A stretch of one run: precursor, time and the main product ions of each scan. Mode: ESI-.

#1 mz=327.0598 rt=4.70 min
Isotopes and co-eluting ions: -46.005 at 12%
59.0106 25
74.0184 25
87.0081 25
128.0314 100
129.0350 25
150.0213 50

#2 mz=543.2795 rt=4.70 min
74.0208 26
111.0166 13
111.0270 13
116.0393 39
148.0486 26
160.0646 13
342.9775 13
379.0678 13
499.2799 13
513.2094 13
513.2634 64
525.2609 39
543.2827 100

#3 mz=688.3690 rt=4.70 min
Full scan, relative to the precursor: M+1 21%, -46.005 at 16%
335.0453 11
489.2834 11
490.1602 11
505.1685 11
513.2380 11
513.2825 11
543.2663 22
543.2991 22
688.3696 100

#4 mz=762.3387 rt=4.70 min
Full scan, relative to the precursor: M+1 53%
312.1557 18
343.1232 18
526.2532 18
602.9787 18
662.3313 18
688.3549 53
688.3844 36
692.3422 18
694.3438 53
694.3771 36
695.3401 18
696.3187 18
696.3706 18
706.3734 18
724.3182 18
724.3636 100
724.3826 53
725.3510 18
726.3580 53
726.3694 71
727.3657 18

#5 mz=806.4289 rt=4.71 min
327.0612 4
576.2613 4
688.3881 8
694.3512 8
724.3523 8
762.3298 4
762.4034 8
762.4306 4
788.4028 4
788.4265 4
806.4326 100

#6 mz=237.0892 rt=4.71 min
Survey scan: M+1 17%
48.9871 33
74.0244 67
85.0389 33
99.0096 33
107.0522 100
119.0494 33
158.9677 67

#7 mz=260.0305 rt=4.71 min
61.9864 4
74.0268 9
82.0236 4
89.0210 9
128.0329 100
130.0409 4
165.9938 22
183.9977 9

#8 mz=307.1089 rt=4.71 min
46.9966 50
71.0175 50
91.0556 50
124.0060 50
145.0294 50
187.0484 100
217.0535 50

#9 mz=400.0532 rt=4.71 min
59.0117 67
59.0160 33
88.0373 33
89.0236 67
128.0298 67
128.0361 67
131.0314 33
172.1102 33
187.1118 33
204.0208 33
210.0231 67
226.0083 100
281.1023 33
318.0569 67
343.1933 33

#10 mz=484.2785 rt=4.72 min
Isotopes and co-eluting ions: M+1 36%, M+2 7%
88.0400 24
88.0439 8
114.0153 8
128.0266 8
131.0379 8
148.0400 8
151.0884 16
168.1114 8
169.0893 8
170.0939 24
182.0928 8
186.1156 8
187.1061 8
198.0797 8
203.0865 8
212.0972 8
239.1408 16
242.0723 8
257.1555 16
257.1735 16
281.1589 31
299.1559 16
299.1753 39
414.1958 24
454.2643 100
454.3002 15
466.2558 16
484.2825 39

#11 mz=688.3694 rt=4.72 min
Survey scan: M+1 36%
151.0867 20
170.0811 20
281.1659 20
299.1607 20
312.1555 20
385.2204 20
454.2463 20
454.2673 100
484.2763 40
686.2178 20

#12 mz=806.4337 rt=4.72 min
688.3544 39
688.3802 29
806.4321 100

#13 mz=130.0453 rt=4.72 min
41.9980 100
58.0335 100

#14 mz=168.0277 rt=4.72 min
100.0357 100
108.0475 100

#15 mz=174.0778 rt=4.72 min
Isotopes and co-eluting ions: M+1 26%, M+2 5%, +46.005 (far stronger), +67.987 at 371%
57.0338 50
61.9875 100
72.0121 100

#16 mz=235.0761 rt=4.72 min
46.9946 67
59.0117 33
93.0454 100
108.0621 33
129.0366 33
148.0468 33
157.0654 100

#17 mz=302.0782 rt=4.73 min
46.9937 9
47.0023 9
72.0037 4
113.0317 4
119.0295 4
128.0329 100
130.0922 4
131.0829 4
131.0925 4
148.0434 4
149.0470 4

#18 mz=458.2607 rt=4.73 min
101.0247 13
128.0377 100
129.0350 13
130.0777 13
160.0538 26
160.0680 13
161.0651 13
165.9920 39
259.1399 13
265.9657 13
272.1587 13
370.2474 13
386.2166 13
414.2244 26
428.2309 26
428.2571 52
458.2651 26

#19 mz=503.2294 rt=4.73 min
61.9886 25
128.0377 50
130.0858 25
148.0485 50
160.0574 25
389.1909 25
405.2480 25
414.2330 25
428.2397 50
431.1990 25
503.2308 100

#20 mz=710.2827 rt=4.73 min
128.0377 67
130.0842 33
148.0349 33
160.0645 67
246.0147 33
313.1443 33
315.0444 33
317.0853 33
318.0519 33
319.0776 33
331.0934 67
343.1048 33
417.0432 33
666.2421 33
666.2748 67
710.2921 100

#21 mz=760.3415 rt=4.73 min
160.0502 50
331.0832 50
331.0985 50
343.1100 50
360.0792 50
465.9160 50
466.7900 50
666.2385 50
673.4974 50
694.3137 50
710.2808 100
711.3560 50
724.3556 100
760.3403 50

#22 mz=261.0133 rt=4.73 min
59.0117 12
61.9908 100
89.0183 12
128.0377 25
129.0382 25
166.9946 25

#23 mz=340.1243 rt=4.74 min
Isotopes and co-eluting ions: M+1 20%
59.0160 18
71.0116 6
89.0250 10
128.0314 100
141.0149 8
141.0617 4
148.0657 10
160.0574 4

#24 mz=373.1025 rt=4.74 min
59.0171 33
68.0486 33
72.0097 100
102.0200 33
114.0153 33
120.0080 33
128.0330 33
130.0521 100
149.0556 33
174.0698 67
174.0827 100
174.9775 33
299.2070 33
343.2012 67

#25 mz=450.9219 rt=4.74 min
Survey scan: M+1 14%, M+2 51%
59.0138 90
156.9897 100

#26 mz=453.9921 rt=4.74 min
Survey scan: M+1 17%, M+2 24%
59.0149 13
128.0330 100
156.9897 20
160.0609 45
258.0418 4

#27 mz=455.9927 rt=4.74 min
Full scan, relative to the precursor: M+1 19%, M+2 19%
59.0138 25
61.9886 4
114.9776 2
128.0330 100
129.0318 2
129.0430 2
130.0297 2
148.0263 2
156.9950 12
157.9895 2
158.9748 4
158.9890 6
160.0609 94
165.9884 10
183.9977 2
258.0305 6
260.0184 2
263.9621 6
263.9781 2
282.0856 2
314.1199 2

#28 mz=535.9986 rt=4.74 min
59.0128 14
60.0165 5
61.9853 5
128.0361 70
141.0166 59
142.0212 10
142.0547 5
156.9932 19
157.9895 5
158.9784 5
160.0645 67
165.9830 5
210.0395 14
240.9587 5
242.0636 100
243.0747 10
258.0305 14
258.0464 5

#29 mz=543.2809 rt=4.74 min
46.9966 11
61.9809 4
128.0377 42
129.0350 4
141.0233 7
148.0451 100
149.0487 11
150.0385 4
157.9913 4
160.0609 23
242.0680 11
243.1032 4
246.0257 11
248.0155 7
258.0283 7
258.0509 11
343.2038 4
347.0567 11
347.0724 25
347.0881 7
348.0731 4
412.2108 4
439.2015 4
469.1915 4
513.2632 31
513.2886 18
514.2792 4
543.2890 52

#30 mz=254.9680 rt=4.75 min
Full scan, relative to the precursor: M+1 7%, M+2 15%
59.0138 100

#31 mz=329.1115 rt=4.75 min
46.9975 2
59.0138 73
128.0377 100
130.0505 2
130.0906 53
148.0383 2
148.0468 2
156.9880 5
160.0556 2

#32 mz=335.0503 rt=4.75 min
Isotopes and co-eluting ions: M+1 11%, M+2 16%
46.9975 100
100.0371 11
128.0346 28
130.0890 11
148.0434 64
275.0408 6

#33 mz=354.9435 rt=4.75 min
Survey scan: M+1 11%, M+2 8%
59.0138 100
61.0189 2
128.0346 2
156.9932 9
158.9943 3

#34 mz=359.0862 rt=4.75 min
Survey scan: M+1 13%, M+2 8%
59.0128 3
128.0346 100
156.9915 5
160.0574 2

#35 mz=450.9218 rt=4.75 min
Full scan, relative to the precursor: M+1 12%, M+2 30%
59.0138 67
128.0346 3
156.9915 100

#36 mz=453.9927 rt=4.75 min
59.0138 35
60.0165 3
128.0346 100
156.9932 70
157.9984 5
158.9943 5
160.0627 52
258.0351 7

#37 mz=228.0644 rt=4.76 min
59.0171 5
130.0923 100

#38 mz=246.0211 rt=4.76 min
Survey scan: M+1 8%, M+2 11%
46.9966 100
59.0139 6
100.0428 4
148.0401 7

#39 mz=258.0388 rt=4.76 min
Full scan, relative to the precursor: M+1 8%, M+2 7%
59.0139 9
128.0362 100

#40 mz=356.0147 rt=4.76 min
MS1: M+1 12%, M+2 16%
59.0139 64
60.0177 13
61.9842 3
128.0330 100
141.0184 8
156.9863 3
160.0664 9

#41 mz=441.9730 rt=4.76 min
46.9966 11
59.0149 5
141.0167 22
148.0418 100
156.9915 9
246.0148 7

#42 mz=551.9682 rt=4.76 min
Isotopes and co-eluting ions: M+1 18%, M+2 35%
59.0128 12
128.0362 25
156.9915 100
157.9914 10
158.9962 8
159.9953 2
160.0592 39
254.9679 4
258.0442 30

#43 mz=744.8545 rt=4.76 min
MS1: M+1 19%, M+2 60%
59.0128 4
156.9915 100
160.0628 12
254.9679 29
258.0397 5
352.9427 81
450.9136 21

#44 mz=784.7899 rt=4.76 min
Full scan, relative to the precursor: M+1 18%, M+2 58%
156.9915 30
254.9679 13
294.8988 6
352.9506 26
392.8867 61
450.9166 5
490.8604 100
491.8478 3
588.7855 2
588.8264 36

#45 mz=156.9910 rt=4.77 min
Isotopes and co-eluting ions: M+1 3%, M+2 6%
59.0171 100

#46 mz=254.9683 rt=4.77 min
59.0139 100

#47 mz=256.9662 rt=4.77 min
59.0139 100
61.0167 2

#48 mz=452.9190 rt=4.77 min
59.0149 72
128.0378 4
141.0150 4
156.9898 100
158.9873 22

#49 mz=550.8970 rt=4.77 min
59.0128 17
156.9898 100
158.9926 20
254.9679 2

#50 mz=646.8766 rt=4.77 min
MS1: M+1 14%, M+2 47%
59.0160 4
156.9915 100
254.9679 19
352.9453 12

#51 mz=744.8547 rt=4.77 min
59.0128 5
156.9898 100
254.9656 29
352.9427 93
353.9465 2
392.8755 5
450.9225 16

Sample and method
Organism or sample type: Homo sapiens
MS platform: ABI Sciex 6600 TripleTOF
Genotype: wild type
Strain: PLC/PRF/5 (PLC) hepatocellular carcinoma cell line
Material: Cultured cells
Sample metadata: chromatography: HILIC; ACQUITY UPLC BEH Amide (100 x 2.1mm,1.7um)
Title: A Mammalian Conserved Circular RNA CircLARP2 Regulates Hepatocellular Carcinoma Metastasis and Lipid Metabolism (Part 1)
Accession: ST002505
